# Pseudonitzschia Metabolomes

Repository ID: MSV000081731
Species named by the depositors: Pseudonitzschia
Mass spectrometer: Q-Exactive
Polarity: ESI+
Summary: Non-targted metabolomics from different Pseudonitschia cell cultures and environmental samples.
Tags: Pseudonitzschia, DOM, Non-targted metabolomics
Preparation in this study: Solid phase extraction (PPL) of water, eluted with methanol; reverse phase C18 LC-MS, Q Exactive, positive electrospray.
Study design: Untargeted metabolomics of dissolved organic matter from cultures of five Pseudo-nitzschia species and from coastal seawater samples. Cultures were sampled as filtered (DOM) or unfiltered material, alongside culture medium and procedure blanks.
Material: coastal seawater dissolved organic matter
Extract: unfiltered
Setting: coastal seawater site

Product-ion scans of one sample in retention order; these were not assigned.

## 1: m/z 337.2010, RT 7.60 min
93.070; 85 | 97.029; 296 | 105.070; 93 | 107.086; 87 | 109.065; 90 | 119.086; 97 | 121.101; 91 | 131.086; 82 | 133.101; 83 | 145.102; 98 | 151.076; 390 | 159.117; 91 | 161.096; 81 | 175.112; 99 | 189.128; 135 | 207.138; 201 | 217.123; 85 | 235.133; 999 | 305.175; 147 | 319.154; 98 | 319.191; 125 | 337.201; 988

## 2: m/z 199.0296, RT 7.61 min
78.997; 46 | 97.008; 199 | 106.992; 474 | 125.003; 999 | 158.003; 467 | 176.013; 241

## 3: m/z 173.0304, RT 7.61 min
99.003; 119 | 122.019; 678 | 132.004; 221 | 150.014; 999

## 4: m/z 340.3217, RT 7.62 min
79.055; 100 | 81.070; 447 | 83.086; 118 | 85.065; 90 | 93.070; 148 | 95.086; 490 | 97.101; 81 | 99.081; 73 | 105.070; 76 | 107.086; 173 | 109.101; 223 | 121.101; 145 | 123.117; 120 | 133.101; 70 | 135.117; 185 | 149.132; 84 | 163.148; 65 | 186.186; 544 | 292.300; 83 | 304.300; 74 | 322.311; 999 | 340.322; 971

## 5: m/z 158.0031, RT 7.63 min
78.997; 134 | 97.008; 454 | 106.992; 540 | 125.003; 999

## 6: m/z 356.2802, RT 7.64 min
81.070; 99 | 84.081; 55 | 95.086; 18 | 123.117; 228 | 139.112; 11 | 140.144; 126 | 155.107; 11 | 217.144; 31 | 356.281; 999

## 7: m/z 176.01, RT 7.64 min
78.997; 51 | 97.008; 260 | 106.992; 382 | 125.003; 999 | 148.019; 97 | 158.003; 229 | 166.029; 87 | 176.014; 156

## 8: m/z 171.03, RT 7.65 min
78.997; 111 | 97.008; 763 | 120.024; 471 | 130.008; 580 | 148.019; 999

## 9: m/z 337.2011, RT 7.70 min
97.029; 279 | 123.081; 42 | 129.055; 50 | 151.076; 338 | 161.097; 49 | 175.112; 71 | 179.071; 41 | 189.128; 108 | 207.138; 166 | 217.123; 50 | 229.102; 114 | 235.133; 949 | 273.091; 43 | 305.175; 95 | 319.190; 78 | 337.201; 999

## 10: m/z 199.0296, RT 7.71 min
78.997; 40 | 97.008; 190 | 106.992; 449 | 125.002; 999 | 158.003; 475 | 176.013; 250

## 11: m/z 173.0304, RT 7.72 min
99.003; 118 | 122.019; 677 | 132.004; 228 | 150.014; 999 | 173.030; 42

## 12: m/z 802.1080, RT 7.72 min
86.097; 180 | 104.107; 179 | 125.000; 101 | 184.074; 999

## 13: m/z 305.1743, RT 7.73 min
81.070; 88 | 107.086; 98 | 109.065; 147 | 111.081; 93 | 119.086; 85 | 137.060; 84 | 145.101; 82 | 151.076; 141 | 157.102; 81 | 159.117; 89 | 161.097; 114 | 187.112; 93 | 189.092; 91 | 191.083; 83 | 203.107; 114 | 227.143; 91 | 231.101; 104 | 245.154; 240 | 247.132; 148 | 263.165; 212 | 287.164; 248 | 305.174; 999

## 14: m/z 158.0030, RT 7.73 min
78.997; 109 | 97.008; 439 | 106.992; 515 | 125.002; 999

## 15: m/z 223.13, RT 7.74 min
166.971; 71 | 176.981; 98 | 178.971; 999 | 194.966; 166 | 196.982; 44 | 199.997; 86

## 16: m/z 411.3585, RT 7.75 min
79.055; 171 | 81.070; 432 | 91.055; 141 | 93.070; 277 | 95.086; 485 | 105.070; 162 | 107.086; 238 | 109.065; 141 | 109.101; 322 | 119.086; 205 | 121.101; 243 | 123.081; 159 | 131.086; 159 | 133.101; 136 | 135.117; 222 | 159.117; 145 | 161.097; 177 | 171.117; 139 | 239.212; 478 | 375.338; 431 | 393.348; 999 | 411.358; 847

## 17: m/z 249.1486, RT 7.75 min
95.049; 60 | 105.070; 42 | 107.086; 125 | 111.044; 118 | 119.086; 41 | 121.101; 132 | 123.044; 78 | 133.101; 51 | 137.060; 472 | 143.086; 35 | 151.076; 349 | 161.096; 51 | 175.076; 39 | 175.112; 36 | 184.969; 145 | 185.133; 52 | 189.091; 206 | 189.127; 53 | 203.144; 39 | 213.128; 39 | 231.138; 465 | 249.149; 999

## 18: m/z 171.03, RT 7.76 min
78.997; 110 | 97.008; 775 | 120.024; 469 | 130.008; 593 | 148.019; 999

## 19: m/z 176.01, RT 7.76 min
78.997; 44 | 97.008; 251 | 106.992; 382 | 125.003; 999 | 148.019; 103 | 158.003; 228 | 166.029; 92 | 176.014; 158

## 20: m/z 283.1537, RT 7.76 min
83.086; 126 | 85.029; 692 | 93.070; 113 | 95.086; 197 | 107.086; 387 | 109.101; 238 | 121.101; 601 | 125.096; 601 | 135.081; 132 | 137.096; 116 | 139.076; 254 | 139.112; 992 | 141.055; 755 | 145.101; 230 | 149.060; 353 | 163.112; 132 | 177.128; 230 | 181.122; 327 | 187.112; 139 | 205.123; 361 | 223.133; 644 | 283.154; 999

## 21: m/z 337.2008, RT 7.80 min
97.029; 280 | 129.055; 60 | 151.076; 343 | 175.112; 55 | 179.070; 46 | 189.128; 112 | 207.138; 179 | 217.123; 46 | 235.133; 938 | 305.174; 92 | 319.190; 47 | 337.201; 999

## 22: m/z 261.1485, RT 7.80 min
81.070; 57 | 99.044; 198 | 105.070; 50 | 107.086; 114 | 109.065; 71 | 119.086; 52 | 131.086; 79 | 133.101; 54 | 135.081; 91 | 145.101; 60 | 159.081; 147 | 159.117; 82 | 161.097; 58 | 173.133; 154 | 177.091; 105 | 187.076; 64 | 187.112; 55 | 201.128; 205 | 205.086; 82 | 215.143; 118 | 243.138; 96 | 261.149; 999

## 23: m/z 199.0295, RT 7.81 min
78.997; 45 | 97.008; 200 | 106.992; 469 | 125.002; 999 | 158.003; 480 | 176.013; 245

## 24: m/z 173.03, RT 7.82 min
99.003; 120 | 122.019; 675 | 132.004; 224 | 150.014; 999

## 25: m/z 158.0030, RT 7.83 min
78.997; 122 | 97.008; 447 | 106.992; 515 | 125.002; 999

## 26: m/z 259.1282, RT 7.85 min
163.071; 156 | 165.050; 71 | 189.070; 47 | 191.066; 999 | 209.077; 165 | 214.082; 42 | 259.129; 858

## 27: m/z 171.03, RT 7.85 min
78.997; 115 | 97.008; 784 | 120.024; 473 | 130.008; 585 | 148.019; 999

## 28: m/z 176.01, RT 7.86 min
78.997; 47 | 97.008; 262 | 106.992; 378 | 125.003; 999 | 148.019; 105 | 158.003; 227 | 166.029; 102 | 176.014; 159

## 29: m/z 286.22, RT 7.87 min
86.097; 999 | 189.124; 58 | 190.074; 42 | 217.066; 409 | 218.069; 653 | 276.147; 42

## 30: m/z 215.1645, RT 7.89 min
81.070; 69 | 83.086; 99 | 95.086; 191 | 109.101; 59 | 113.096; 58 | 123.081; 78 | 137.133; 420 | 141.091; 147 | 151.148; 59 | 155.143; 999 | 169.159; 202 | 196.962; 60 | 197.154; 568

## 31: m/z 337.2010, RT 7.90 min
97.029; 280 | 129.055; 56 | 151.076; 361 | 175.112; 58 | 189.128; 122 | 207.138; 168 | 217.123; 45 | 235.133; 933 | 305.174; 102 | 319.190; 44 | 337.201; 999

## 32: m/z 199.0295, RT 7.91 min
78.997; 44 | 97.008; 197 | 106.992; 468 | 125.002; 999 | 158.003; 482 | 176.013; 248

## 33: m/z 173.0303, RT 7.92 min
99.003; 119 | 122.019; 671 | 132.004; 220 | 150.014; 999

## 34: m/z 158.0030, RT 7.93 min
78.997; 126 | 97.008; 456 | 106.992; 523 | 125.002; 999

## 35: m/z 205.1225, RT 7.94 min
85.029; 971 | 95.086; 90 | 105.070; 67 | 107.086; 72 | 113.963; 41 | 117.070; 84 | 119.086; 59 | 121.065; 74 | 121.101; 130 | 131.086; 106 | 137.060; 167 | 145.101; 804 | 147.081; 55 | 149.024; 428 | 149.060; 999 | 159.117; 413 | 163.112; 205 | 177.128; 132 | 187.112; 344 | 205.123; 914

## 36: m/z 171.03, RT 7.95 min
78.997; 118 | 97.008; 758 | 120.024; 463 | 130.008; 570 | 148.019; 999

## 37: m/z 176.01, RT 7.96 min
78.997; 48 | 97.008; 260 | 106.992; 390 | 125.003; 999 | 148.019; 101 | 158.003; 228 | 166.029; 97 | 176.014; 157

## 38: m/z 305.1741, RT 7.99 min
93.070; 76 | 109.065; 92 | 123.081; 92 | 133.101; 79 | 137.060; 82 | 151.076; 341 | 161.096; 86 | 163.076; 123 | 175.076; 80 | 189.091; 77 | 189.127; 141 | 203.107; 98 | 205.123; 72 | 207.138; 97 | 227.144; 96 | 231.102; 114 | 231.138; 83 | 245.154; 85 | 247.133; 81 | 259.170; 84 | 287.164; 193 | 305.174; 999

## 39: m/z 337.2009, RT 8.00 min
93.070; 58 | 95.049; 57 | 97.029; 246 | 107.086; 61 | 119.086; 74 | 121.101; 51 | 123.081; 66 | 129.055; 55 | 133.101; 56 | 145.101; 67 | 151.076; 338 | 161.096; 62 | 171.117; 52 | 175.112; 71 | 179.070; 53 | 189.127; 111 | 207.138; 167 | 217.123; 65 | 235.133; 833 | 305.174; 122 | 319.190; 83 | 337.200; 999

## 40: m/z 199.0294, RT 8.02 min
78.997; 42 | 97.008; 192 | 106.992; 469 | 125.002; 999 | 158.003; 474 | 176.013; 247

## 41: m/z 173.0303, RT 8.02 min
99.003; 114 | 122.019; 672 | 132.004; 219 | 150.014; 999 | 173.030; 42

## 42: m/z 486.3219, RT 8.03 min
174.128; 57 | 175.136; 129 | 436.285; 64 | 454.296; 495 | 468.311; 707 | 486.322; 999

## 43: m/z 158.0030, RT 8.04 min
78.997; 118 | 97.008; 443 | 106.992; 519 | 125.002; 999

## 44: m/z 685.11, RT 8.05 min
86.097; 41 | 119.086; 50 | 121.102; 44 | 124.040; 41 | 135.055; 293 | 163.087; 999 | 184.073; 100 | 429.288; 238 | 557.199; 152 | 685.110; 188

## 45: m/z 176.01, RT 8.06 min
78.997; 49 | 97.008; 262 | 106.992; 388 | 125.003; 999 | 148.019; 106 | 158.003; 229 | 166.029; 101 | 176.014; 162

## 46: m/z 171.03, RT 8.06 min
78.997; 116 | 97.008; 760 | 120.024; 464 | 130.008; 591 | 148.019; 999

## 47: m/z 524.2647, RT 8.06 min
147.105; 38 | 148.112; 19 | 198.128; 44 | 394.238; 89 | 420.254; 223 | 436.249; 390 | 464.244; 29 | 524.265; 999

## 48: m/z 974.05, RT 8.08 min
86.097; 240 | 104.107; 367 | 125.000; 124 | 184.074; 999

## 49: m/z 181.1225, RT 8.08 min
81.070; 47 | 83.049; 107 | 93.070; 117 | 95.086; 110 | 97.065; 52 | 107.086; 234 | 109.065; 46 | 111.044; 999 | 111.080; 45 | 121.065; 40 | 121.101; 47 | 125.060; 349 | 135.081; 216 | 135.117; 212 | 145.101; 205 | 153.128; 43 | 163.112; 234 | 181.122; 256

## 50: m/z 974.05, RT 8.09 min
86.097; 249 | 104.107; 426 | 125.000; 134 | 184.074; 999

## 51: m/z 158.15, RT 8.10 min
78.997; 118 | 97.008; 469 | 106.992; 531 | 125.002; 999

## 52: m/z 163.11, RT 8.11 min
122.019; 99 | 138.034; 87 | 139.986; 58 | 140.030; 999 | 145.101; 55 | 163.112; 130

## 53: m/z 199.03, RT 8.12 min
78.997; 42 | 97.008; 192 | 106.992; 474 | 125.002; 999 | 158.003; 473 | 176.013; 239

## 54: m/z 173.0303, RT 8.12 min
99.003; 116 | 122.019; 674 | 132.004; 222 | 150.014; 999 | 173.030; 41

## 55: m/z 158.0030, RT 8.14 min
78.997; 124 | 97.008; 437 | 106.992; 522 | 125.002; 999

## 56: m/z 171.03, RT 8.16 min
78.997; 118 | 97.008; 768 | 120.024; 466 | 130.008; 583 | 148.019; 999

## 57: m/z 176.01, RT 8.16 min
78.997; 45 | 97.008; 249 | 106.992; 380 | 125.003; 999 | 148.019; 106 | 158.003; 227 | 166.029; 102 | 176.014; 154

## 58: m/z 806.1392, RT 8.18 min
86.097; 163 | 104.107; 193 | 125.000; 84 | 184.074; 999

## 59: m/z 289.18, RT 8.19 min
91.054; 158 | 95.086; 193 | 109.065; 268 | 109.101; 139 | 119.086; 188 | 121.101; 181 | 133.102; 134 | 135.080; 133 | 151.076; 160 | 157.102; 135 | 171.117; 137 | 183.116; 135 | 189.091; 314 | 215.108; 150 | 224.928; 216 | 229.123; 172 | 229.159; 167 | 231.138; 190 | 243.138; 135 | 243.175; 151 | 271.170; 481 | 289.179; 999

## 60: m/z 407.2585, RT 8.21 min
81.070; 135 | 93.070; 195 | 95.049; 317 | 105.070; 214 | 107.086; 177 | 119.086; 175 | 121.101; 156 | 131.086; 156 | 133.101; 161 | 135.080; 129 | 145.101; 295 | 149.096; 123 | 151.076; 149 | 157.101; 180 | 159.117; 159 | 165.091; 144 | 169.101; 157 | 171.117; 187 | 183.117; 125 | 199.112; 177 | 203.143; 132 | 407.258; 999

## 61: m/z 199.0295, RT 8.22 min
78.997; 44 | 97.008; 194 | 106.992; 464 | 125.002; 999 | 158.003; 485 | 176.013; 254

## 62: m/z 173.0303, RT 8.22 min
99.003; 120 | 122.019; 672 | 132.004; 221 | 150.014; 999 | 173.030; 43

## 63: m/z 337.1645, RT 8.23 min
75.044; 51 | 95.086; 40 | 97.029; 61 | 107.086; 59 | 119.086; 55 | 133.102; 64 | 139.039; 93 | 151.076; 93 | 161.096; 58 | 171.029; 58 | 185.096; 44 | 203.071; 53 | 213.091; 41 | 221.081; 43 | 231.102; 42 | 235.133; 165 | 245.117; 68 | 249.076; 87 | 269.118; 39 | 287.128; 126 | 305.138; 55 | 337.165; 999
